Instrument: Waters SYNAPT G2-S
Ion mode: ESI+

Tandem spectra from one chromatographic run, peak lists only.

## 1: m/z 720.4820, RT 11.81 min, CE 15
101.059(43); 133.090(52); 138.034(76); 145.120(50); 147.101(42);
165.167(59); 177.113(100); 209.125(48); 235.153(50); 380.236(43);
440.269(63); 443.475(41); 447.258(47); 459.957(56); 468.546(42);
488.310(59); 504.709(66); 529.310(45); 531.842(49); 540.360(50);
556.336(47); 556.828(59); 561.355(37); 571.349(37); 586.692(62);
607.452(48); 617.913(72); 625.761(47); 669.749(65); 674.771(49);
702.164(58); 704.086(47); 705.320(44); 706.849(48); 712.540(38);
713.410(45)

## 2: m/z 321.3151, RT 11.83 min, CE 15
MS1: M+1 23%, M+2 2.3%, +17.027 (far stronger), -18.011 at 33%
104.031(100); 133.049(51); 147.091(67); 216.080(85); 288.082(49);
297.715(44)

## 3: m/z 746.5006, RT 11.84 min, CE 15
101.062(13); 101.097(14); 103.077(25); 126.987(13); 147.101(24);
161.117(31); 184.074(100); 293.198(13); 327.220(14); 359.209(13);
415.263(18); 417.232(12); 467.295(18); 488.312(15); 501.362(16);
521.281(14); 529.864(12); 530.301(21); 534.305(15); 556.687(12);
581.382(21); 593.343(19); 623.363(29); 624.364(34); 641.369(15);
653.665(31); 667.403(15); 674.418(15); 682.410(13); 688.976(16);
719.117(15); 723.095(15); 731.442(17); 733.386(12); 738.464(14);
743.472(22)

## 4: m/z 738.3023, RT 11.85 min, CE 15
103.073(41); 133.089(100); 145.122(57); 147.103(41); 238.168(57);
283.743(45); 344.196(39); 358.721(38); 387.232(44); 388.243(57);
417.246(51); 452.777(42); 458.367(41); 462.203(38); 465.213(47);
467.974(64); 481.343(62); 492.311(43); 505.313(49); 511.321(79);
514.320(70); 536.822(41); 543.860(50); 549.317(42); 569.027(75);
570.044(46); 579.365(55); 589.395(47); 596.785(39); 607.365(98);
630.409(71); 666.207(48); 667.425(57); 682.456(38); 701.841(64);
732.057(43)

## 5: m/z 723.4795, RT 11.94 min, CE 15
101.080(43); 134.089(37); 156.869(44); 157.101(36); 180.110(60);
230.154(49); 269.126(51); 301.161(70); 371.162(38); 386.379(35);
391.241(43); 403.729(41); 426.928(80); 432.246(85); 446.269(42);
446.285(35); 450.316(37); 454.793(41); 492.274(73); 510.651(93);
534.330(36); 541.833(38); 549.326(48); 564.360(100); 570.394(36);
586.364(58); 612.381(65); 623.976(99); 644.409(46); 670.745(40);
679.040(41); 679.419(94); 683.367(47); 684.427(65); 695.414(69);
712.219(60)

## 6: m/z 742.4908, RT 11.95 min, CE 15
160.142(29); 184.072(41); 254.155(37); 343.206(42); 357.225(46);
371.227(42); 389.232(52); 410.306(38); 415.248(40); 466.954(33);
490.057(30); 491.264(31); 499.488(60); 505.790(28); 528.006(29);
556.632(29); 563.240(48); 575.374(35); 584.002(35); 585.354(49);
591.033(48); 594.755(42); 621.411(40); 629.370(27); 637.362(32);
638.655(35); 668.464(48); 680.680(40); 681.949(100); 682.312(78);
694.777(39); 702.950(36); 718.671(42); 722.107(35); 727.781(61);
740.470(58)

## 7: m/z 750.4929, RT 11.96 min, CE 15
103.074(35); 133.085(43); 159.138(64); 177.115(55); 192.133(34);
345.187(32); 350.215(32); 366.889(55); 373.976(36); 375.258(38);
377.212(38); 387.017(51); 450.120(34); 474.428(38); 476.799(43);
480.961(32); 493.319(32); 569.027(38); 607.366(50); 617.069(41);
621.374(36); 621.676(45); 627.420(32); 631.693(39); 652.386(43);
659.405(100); 675.391(57); 688.475(34); 690.748(37); 705.943(52);
708.429(41); 729.689(34); 733.492(33); 737.218(57); 743.463(70);
748.465(41)

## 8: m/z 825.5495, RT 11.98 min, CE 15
101.062(34); 177.113(41); 223.024(31); 283.188(35); 361.163(38);
387.228(28); 419.259(51); 477.798(39); 500.955(39); 535.294(33);
540.318(39); 546.902(43); 548.678(35); 567.667(53); 573.666(68);
578.356(29); 599.049(42); 617.062(40); 644.722(29); 651.961(28);
670.066(79); 673.408(34); 689.440(57); 691.418(46); 723.416(41);
723.437(29); 731.861(34); 740.161(35); 747.138(35); 766.482(100);
774.819(32); 796.834(81); 803.536(35); 812.515(55); 819.032(33);
825.547(36)

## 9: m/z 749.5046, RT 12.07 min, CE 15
103.041(88); 129.092(46); 162.119(49); 227.199(42); 283.188(45);
286.166(46); 287.178(42); 329.191(80); 338.202(70); 375.197(42);
383.790(67); 461.270(80); 520.295(99); 528.997(79); 529.372(42);
535.296(43); 558.715(59); 572.405(78); 592.831(100); 593.877(66);
627.692(43); 635.082(51); 637.666(46); 650.384(43); 665.413(83);
670.446(67); 678.917(67); 679.787(45); 710.445(59); 711.455(55);
712.421(59); 720.484(70); 722.465(54); 724.448(46); 729.450(50);
749.514(72)

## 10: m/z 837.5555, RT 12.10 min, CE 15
104.109(10); 132.104(17); 154.109(8); 177.111(7); 184.074(100);
186.123(13); 203.123(7); 311.224(7); 318.189(17); 374.217(7);
414.240(6); 447.218(8); 447.760(8); 465.264(8); 481.104(8);
482.823(15); 513.310(13); 527.698(7); 542.073(8); 582.371(12);
595.361(21); 650.529(7); 654.606(10); 663.063(7); 688.503(10);
702.926(8); 733.505(7); 768.105(7); 784.185(17); 788.505(7);
798.989(10); 814.866(10); 827.574(24); 832.505(12); 835.673(11);
837.564(21)

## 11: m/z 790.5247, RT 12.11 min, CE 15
101.059(21); 124.999(15); 129.091(15); 184.075(100); 189.154(16);
237.995(17); 328.705(21); 387.053(16); 387.893(21); 396.238(25);
403.229(16); 416.256(15); 429.166(16); 445.268(15); 447.759(15);
459.290(18); 521.311(15); 531.355(16); 558.876(25); 562.037(16);
562.891(20); 577.521(16); 580.846(18); 588.866(16); 604.801(21);
613.377(27); 621.413(15); 623.360(27); 627.656(18); 637.363(15);
682.732(15); 696.014(20); 697.681(16); 716.072(16); 739.467(21);
785.464(18)

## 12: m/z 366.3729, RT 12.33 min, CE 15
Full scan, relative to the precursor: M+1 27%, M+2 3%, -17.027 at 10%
138.442(100); 348.186(71)

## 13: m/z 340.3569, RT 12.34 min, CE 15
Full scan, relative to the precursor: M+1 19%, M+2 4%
104.453(54); 150.993(58); 249.109(96); 314.899(100)

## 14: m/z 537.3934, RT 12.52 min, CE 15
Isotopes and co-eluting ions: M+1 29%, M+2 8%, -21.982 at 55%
398.793(1); 537.394(100)

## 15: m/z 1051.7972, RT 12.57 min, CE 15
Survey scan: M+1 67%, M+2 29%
235.200(5); 288.293(6); 318.947(4); 441.285(5); 537.389(100);
537.403(76); 538.265(5); 540.989(5); 616.861(6); 666.968(8);
668.431(7); 669.454(6)

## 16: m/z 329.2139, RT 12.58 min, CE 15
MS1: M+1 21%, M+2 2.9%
178.855(47); 198.124(50); 242.099(50); 270.138(100)

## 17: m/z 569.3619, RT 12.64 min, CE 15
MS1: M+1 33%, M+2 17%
107.877(8); 115.011(17); 116.979(13); 144.124(8); 214.935(8);
243.757(12); 252.980(14); 283.261(9); 289.951(25); 292.688(16);
296.036(18); 322.140(15); 325.083(11); 333.169(16); 350.375(14);
354.667(10); 358.158(12); 368.406(20); 397.204(9); 413.327(11);
419.479(8); 438.701(9); 448.033(17); 451.034(13); 456.738(10);
480.666(14); 498.420(8); 512.488(9); 513.823(10); 524.020(8);
527.958(10); 534.173(29); 559.603(10); 560.076(8); 565.105(12);
569.362(100)

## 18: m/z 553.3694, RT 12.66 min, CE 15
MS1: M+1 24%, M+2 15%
209.080(22); 296.266(24); 312.273(38); 313.180(47); 326.911(27);
388.213(66); 430.842(39); 456.203(19); 472.372(27); 522.234(20);
544.669(28); 553.367(100)

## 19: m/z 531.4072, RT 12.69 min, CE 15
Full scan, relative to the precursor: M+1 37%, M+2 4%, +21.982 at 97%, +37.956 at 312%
463.672(100); 509.120(80)

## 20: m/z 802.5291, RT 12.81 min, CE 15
133.085(6); 134.147(7); 185.078(10); 279.920(13); 283.151(7);
382.130(12); 419.259(9); 441.238(7); 478.323(6); 531.925(8);
576.594(6); 577.115(7); 578.267(7); 580.336(9); 581.429(12);
598.985(7); 616.367(8); 619.432(8); 619.469(100); 630.907(19);
642.509(8); 649.408(8); 655.579(18); 662.342(7); 667.385(10);
679.244(8); 698.791(8); 710.047(7); 719.796(14); 743.461(61);
744.460(7); 746.476(7); 759.434(18); 760.442(8); 774.130(6);
802.538(100)

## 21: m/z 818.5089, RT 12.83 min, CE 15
129.087(3); 155.986(3); 184.068(3); 184.074(9); 209.128(4);
287.124(5); 288.182(4); 373.955(3); 384.261(3); 464.788(5);
470.911(5); 474.333(3); 520.323(3); 584.012(3); 591.340(4);
635.448(3); 638.891(4); 645.493(3); 659.404(5); 666.833(7);
680.093(4); 683.420(5); 702.926(5); 710.391(3); 741.469(5);
741.543(4); 742.809(4); 759.423(29); 759.447(16); 760.436(3);
761.738(6); 785.458(3); 800.571(3); 805.494(4); 811.515(3);
818.508(100)

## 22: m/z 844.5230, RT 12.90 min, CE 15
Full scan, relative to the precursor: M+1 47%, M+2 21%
661.459(5); 785.448(50); 786.446(1); 844.523(100)

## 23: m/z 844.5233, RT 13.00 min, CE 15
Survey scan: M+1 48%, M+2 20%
162.953(1); 442.024(2); 549.353(2); 551.707(3); 623.497(2);
661.459(2); 700.026(1); 780.249(2); 785.450(65); 786.464(1);
844.524(100)

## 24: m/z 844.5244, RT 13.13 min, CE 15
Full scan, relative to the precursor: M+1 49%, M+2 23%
133.086(1); 177.113(2); 202.772(1); 225.255(1); 255.233(4);
277.135(2); 341.860(2); 407.246(2); 478.677(1); 507.808(3);
517.788(1); 530.227(1); 555.173(1); 564.329(1); 567.001(1);
615.694(2); 623.500(2); 639.091(1); 639.974(3); 661.455(8);
661.471(2); 695.650(2); 703.822(1); 720.453(2); 728.461(2);
744.710(2); 745.269(2); 746.259(2); 785.424(3); 785.452(61);
785.486(2); 786.463(1); 815.845(2); 826.347(1); 844.525(100)

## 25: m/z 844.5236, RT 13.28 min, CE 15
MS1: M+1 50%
314.366(2); 526.828(1); 538.547(1); 618.303(2); 646.127(1);
661.455(5); 661.468(5); 661.511(1); 662.456(2); 667.178(4);
700.979(2); 724.777(1); 733.872(2); 760.383(2); 783.081(1);
785.438(18); 785.452(56); 785.514(3); 786.448(4); 800.843(2);
805.507(2); 842.749(1); 844.522(100)

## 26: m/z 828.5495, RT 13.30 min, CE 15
124.999(2); 131.084(2); 409.728(3); 420.217(2); 429.717(2);
441.248(2); 476.222(2); 513.228(2); 534.002(2); 584.474(2);
589.360(3); 623.494(2); 633.374(2); 637.352(2); 645.475(22);
645.491(36); 645.685(2); 646.486(2); 705.413(3); 720.146(2);
726.932(2); 742.944(6); 744.788(2); 745.504(3); 746.179(2);
768.963(3); 769.461(11); 769.481(32); 769.522(2); 771.986(2);
782.555(2); 810.075(2); 810.467(4); 814.460(2); 828.546(100);
828.562(30)

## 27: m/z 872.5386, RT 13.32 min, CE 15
133.089(43); 186.922(48); 250.862(38); 261.165(60); 273.030(36);
280.036(62); 312.265(62); 344.871(48); 349.029(36); 400.049(43);
527.358(36); 645.330(86); 680.043(45); 683.438(48); 703.645(52);
724.047(60); 791.207(100); 815.527(43); 842.808(76)

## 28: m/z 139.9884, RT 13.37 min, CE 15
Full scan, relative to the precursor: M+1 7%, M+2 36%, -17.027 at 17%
112.595(38); 132.884(100)

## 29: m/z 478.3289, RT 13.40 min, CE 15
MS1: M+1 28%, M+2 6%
106.989(6); 163.020(9); 222.822(10); 228.872(7); 240.848(9);
314.733(12); 328.684(100); 344.951(16); 350.985(10); 352.304(11);
365.377(7); 365.396(8); 478.329(33)

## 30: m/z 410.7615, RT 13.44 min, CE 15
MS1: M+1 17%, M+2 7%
160.896(49); 197.065(56); 221.881(41); 343.192(38); 343.970(79);
345.204(38); 369.132(100)
